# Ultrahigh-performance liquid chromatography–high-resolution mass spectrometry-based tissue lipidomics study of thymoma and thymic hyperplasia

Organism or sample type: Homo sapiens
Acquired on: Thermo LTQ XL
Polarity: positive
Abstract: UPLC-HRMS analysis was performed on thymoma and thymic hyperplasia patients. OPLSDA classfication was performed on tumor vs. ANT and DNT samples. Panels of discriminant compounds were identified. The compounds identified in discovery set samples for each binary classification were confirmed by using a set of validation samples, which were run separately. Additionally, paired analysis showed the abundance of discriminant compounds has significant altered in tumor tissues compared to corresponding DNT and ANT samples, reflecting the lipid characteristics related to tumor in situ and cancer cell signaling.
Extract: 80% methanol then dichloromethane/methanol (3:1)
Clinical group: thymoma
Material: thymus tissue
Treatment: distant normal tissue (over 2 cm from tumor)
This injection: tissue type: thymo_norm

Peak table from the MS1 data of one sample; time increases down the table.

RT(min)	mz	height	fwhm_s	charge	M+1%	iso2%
15.73	137.045	3.0e4	49	-	-	-
15.75	101.868	2.4e4	12	3	12	-
15.75	101.979	1.1e4	9	-	-	-
15.75	970.840	1.1e4	16	-	-	-
15.77	750.658	3.0e4	12	1	47	-
15.77	778.689	2.4e4	11	1	54	15
15.77	893.718	1.2e4	6	1	63	-
15.77	1009.790	1.1e4	9	1	61	-
15.77	871.735	9.2e3	14	1	46	-
15.77	918.834	7.7e3	4	-	-	-
15.78	561.570	7.7e4	6	1	29	3
15.78	968.824	1.1e4	18	-	-	-
15.78	919.733	8.0e3	14	-	-	-
15.78	143.154	7.7e3	22	-	-	-
15.78	606.627	7.2e3	6	-	-	-
15.80	436.341	5.8e4	73	-	-	-
15.80	752.556	1.8e4	8	1	38	-
15.80	840.705	1.8e4	13	1	48	-
15.80	196.798	8.4e3	4	-	-	-
15.80	151.061	7.4e3	25	-	-	-
15.82	858.729	1.0e4	9	-	-	-
15.83	866.721	1.6e4	21	1	79	-
15.83	969.828	1.0e4	14	-	-	-
15.85	141.113	1.0e4	40	-	-	-
15.85	800.746	1.0e4	10	1	68	-
15.85	845.805	9.0e3	7	1	83	-
15.85	664.658	7.7e3	9	1	58	-
15.87	943.813	1.0e5	13	-	-	-
15.87	892.737	5.6e4	7	1	49	-
15.87	948.339	1.8e4	11	1	85	84
15.87	1179.825	1.5e4	9	1	76	27
15.87	619.611	1.2e4	5	1	28	-
15.87	942.751	9.0e3	6	-	-	-
15.88	920.767	2.8e4	9	1	77	24
15.88	130.158	2.2e4	72	-	-	-
15.88	728.556	1.9e4	9	1	43	-
15.88	437.344	1.1e4	72	-	-	-
15.88	897.750	7.1e3	21	-	-	-
15.90	866.779	2.7e4	10	1	54	14
15.90	593.596	2.0e4	7	1	29	-
15.90	909.792	1.2e4	26	1	32	-
15.90	868.796	7.4e3	8	1	78	-
15.92	920.825	8.9e4	14	1	57	14
15.92	776.674	3.3e4	7	1	31	-
15.92	103.122	3.2e4	90	-	-	-
15.92	804.706	2.3e4	7	-	-	-
15.92	936.819	1.7e4	13	1	71	27
15.92	802.689	1.2e4	13	1	53	-
15.92	743.615	9.5e3	9	1	32	-
15.93	712.643	7.6e4	8	1	36	-
15.93	946.841	4.9e4	14	1	46	15
15.93	103.130	3.0e4	72	-	-	-
15.93	900.739	1.9e4	8	1	44	14
15.93	282.279	9.2e3	108	-	-	-
15.93	830.721	7.6e3	13	-	-	-
15.95	874.723	1.7e4	6	1	47	16
15.95	196.794	1.1e4	15	-	-	-
15.97	962.835	2.6e4	14	1	62	24
15.97	769.628	9.0e3	8	1	45	-
15.98	878.759	7.7e3	5	1	89	-
16.00	821.660	8.9e3	8	1	63	-
16.02	145.169	5.4e4	92	-	-	-
16.02	196.794	1.1e4	9	-	-	-
16.02	1033.827	1.0e4	11	1	68	-
16.03	144.101	1.6e4	50	-	-	-
16.03	792.689	7.2e3	9	-	-	-
16.05	1061.822	1.9e4	8	1	69	-
16.07	726.658	1.5e4	18	-	-	-
16.07	1009.826	7.8e3	17	1	85	-
16.08	1011.806	1.0e4	8	1	57	-
16.08	588.605	8.7e3	6	1	53	-
16.08	847.675	7.6e3	9	1	55	-
16.08	678.674	7.3e3	9	1	52	-
16.10	873.692	1.0e4	8	1	68	-
16.12	103.111	1.0e5	31	-	-	-
16.12	918.752	3.8e4	13	1	59	-
16.12	221.060	3.7e4	71	-	-	-
16.12	880.716	1.8e4	7	1	66	-
16.12	727.661	7.2e3	17	-	-	-
16.13	752.675	5.8e4	14	1	48	7
16.13	783.768	4.7e4	10	1	50	-
16.13	1037.822	2.0e4	9	1	51	24
16.13	915.681	1.5e4	8	1	59	-
16.15	102.533	4.1e4	7	-	-	-
16.15	899.707	2.5e4	7	1	69	-
16.15	102.645	2.4e4	6	-	-	-
16.15	828.826	1.8e4	11	1	47	-
16.15	1022.358	1.5e4	9	1	80	84
16.15	205.085	1.3e4	43	-	-	-
16.15	908.747	9.0e3	8	1	73	-
16.17	972.798	5.7e4	6	1	70	-
16.17	117.138	3.6e4	79	-	-	-
16.17	809.783	3.3e4	9	1	42	13
16.17	776.747	1.8e4	6	1	52	-
16.17	854.841	1.5e4	10	1	58	-
16.17	821.804	9.9e3	6	1	55	-
16.17	325.219	7.9e3	50	-	-	-
16.17	856.720	7.4e3	11	-	-	-
16.18	829.704	3.9e4	6	1	48	-
16.20	892.772	1.8e4	6	1	69	-
